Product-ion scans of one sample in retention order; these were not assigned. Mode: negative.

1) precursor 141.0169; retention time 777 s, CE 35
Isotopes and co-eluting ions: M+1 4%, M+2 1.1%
* 59.014,999

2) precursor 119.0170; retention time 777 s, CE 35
* 59.014,999

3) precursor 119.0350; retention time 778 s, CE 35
* 59.013,999

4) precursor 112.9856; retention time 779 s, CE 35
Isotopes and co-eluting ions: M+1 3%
* 68.995,999
* 112.985,36

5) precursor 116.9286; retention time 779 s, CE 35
* 59.014,47
* 73.029,42
* 99.926,999
* 116.928,813

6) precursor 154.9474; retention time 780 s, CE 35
* 59.013,999
* 154.947,98

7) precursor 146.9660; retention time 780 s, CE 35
* 59.014,32
* 61.988,999
* 76.970,44
* 144.996,34

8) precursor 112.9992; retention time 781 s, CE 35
* 68.995,999

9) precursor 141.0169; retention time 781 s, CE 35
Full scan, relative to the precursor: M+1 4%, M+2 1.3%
* 59.014,999

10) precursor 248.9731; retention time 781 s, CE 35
* 59.014,16
* 66.071,17
* 81.973,13
* 111.008,16
* 128.929,15
* 134.037,16
* 165.090,12
* 178.983,32
* 231.143,13
* 248.973,999

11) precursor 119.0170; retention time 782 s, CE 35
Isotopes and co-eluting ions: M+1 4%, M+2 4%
* 59.013,999

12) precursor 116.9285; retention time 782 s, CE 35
* 59.014,52
* 73.029,36
* 100.926,999

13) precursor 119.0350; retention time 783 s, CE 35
* 59.014,999

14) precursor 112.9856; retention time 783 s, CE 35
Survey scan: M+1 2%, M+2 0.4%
* 68.995,999
* 112.985,32

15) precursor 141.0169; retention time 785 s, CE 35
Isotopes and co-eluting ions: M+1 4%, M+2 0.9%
* 59.013,999

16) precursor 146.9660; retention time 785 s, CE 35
* 61.988,999
* 76.970,43

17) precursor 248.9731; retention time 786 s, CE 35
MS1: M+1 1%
* 59.014,16
* 73.029,10
* 83.895,8
* 178.983,19
* 185.227,9
* 227.892,9
* 248.973,999

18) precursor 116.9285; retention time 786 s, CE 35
* 59.013,44
* 73.029,35
* 99.925,999
* 116.928,903

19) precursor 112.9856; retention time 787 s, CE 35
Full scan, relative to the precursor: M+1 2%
* 68.995,999
* 112.985,35

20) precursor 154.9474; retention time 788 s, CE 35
* 59.014,999
* 154.947,61

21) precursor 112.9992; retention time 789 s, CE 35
* 68.995,999

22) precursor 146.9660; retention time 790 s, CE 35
* 61.988,999
* 76.970,42

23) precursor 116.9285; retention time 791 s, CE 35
* 59.013,38
* 99.925,999
* 116.928,823

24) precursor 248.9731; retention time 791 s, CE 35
* 56.977,11
* 61.988,12
* 75.918,10
* 79.957,20
* 90.993,9
* 111.008,12
* 148.869,11
* 153.877,11
* 167.202,11
* 175.063,13
* 178.983,29
* 205.122,12
* 248.973,999

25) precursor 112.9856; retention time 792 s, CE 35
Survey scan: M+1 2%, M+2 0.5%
* 68.995,999
* 112.985,36

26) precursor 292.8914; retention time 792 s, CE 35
* 136.089,40
* 177.091,34
* 192.115,62
* 193.159,82
* 205.123,37
* 214.913,268
* 220.146,310
* 221.154,600
* 232.924,378
* 236.105,330
* 274.880,999
* 292.890,158

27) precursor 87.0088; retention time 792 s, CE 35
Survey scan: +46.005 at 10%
* 64.735,288
* 71.082,302
* 87.008,999

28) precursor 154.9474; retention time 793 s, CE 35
* 59.014,999
* 154.947,57

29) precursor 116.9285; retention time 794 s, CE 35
* 50.003,33
* 59.014,48
* 73.029,48
* 75.008,34
* 90.035,55
* 100.926,999

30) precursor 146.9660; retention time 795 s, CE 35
* 61.988,999
* 76.970,42
* 144.996,32

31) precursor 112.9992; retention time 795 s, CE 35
* 68.995,999

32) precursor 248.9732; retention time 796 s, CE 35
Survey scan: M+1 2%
* 61.988,11
* 79.957,10
* 89.930,9
* 152.084,10
* 156.176,10
* 178.983,27
* 188.159,10
* 195.022,10
* 217.236,11
* 229.825,10
* 248.973,999

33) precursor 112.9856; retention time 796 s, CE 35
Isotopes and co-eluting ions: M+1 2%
* 68.995,999
* 112.985,34

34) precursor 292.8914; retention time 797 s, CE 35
* 96.960,32
* 136.089,45
* 192.115,70
* 193.159,87
* 205.123,38
* 214.913,265
* 220.146,331
* 221.154,615
* 232.924,482
* 236.105,384
* 274.880,999
* 292.891,190

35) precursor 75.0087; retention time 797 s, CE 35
* 65.036,47
* 75.008,999

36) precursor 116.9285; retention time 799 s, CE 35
* 59.014,39
* 73.029,34
* 99.925,999
* 116.928,822

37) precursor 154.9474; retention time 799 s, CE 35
* 59.013,999
* 154.947,116

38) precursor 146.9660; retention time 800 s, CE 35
* 61.988,999
* 76.970,40

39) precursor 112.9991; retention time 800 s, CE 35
* 68.995,999

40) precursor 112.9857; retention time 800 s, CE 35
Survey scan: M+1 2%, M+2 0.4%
* 68.995,999
* 112.985,38

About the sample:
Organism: Homo sapiens
Mass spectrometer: Thermo Orbitrap Fusion Lumos Tribrid
Clinical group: leukemia
Material: pre-infusion CD19 CAR-T cells
Method: HILIC negative mode
Run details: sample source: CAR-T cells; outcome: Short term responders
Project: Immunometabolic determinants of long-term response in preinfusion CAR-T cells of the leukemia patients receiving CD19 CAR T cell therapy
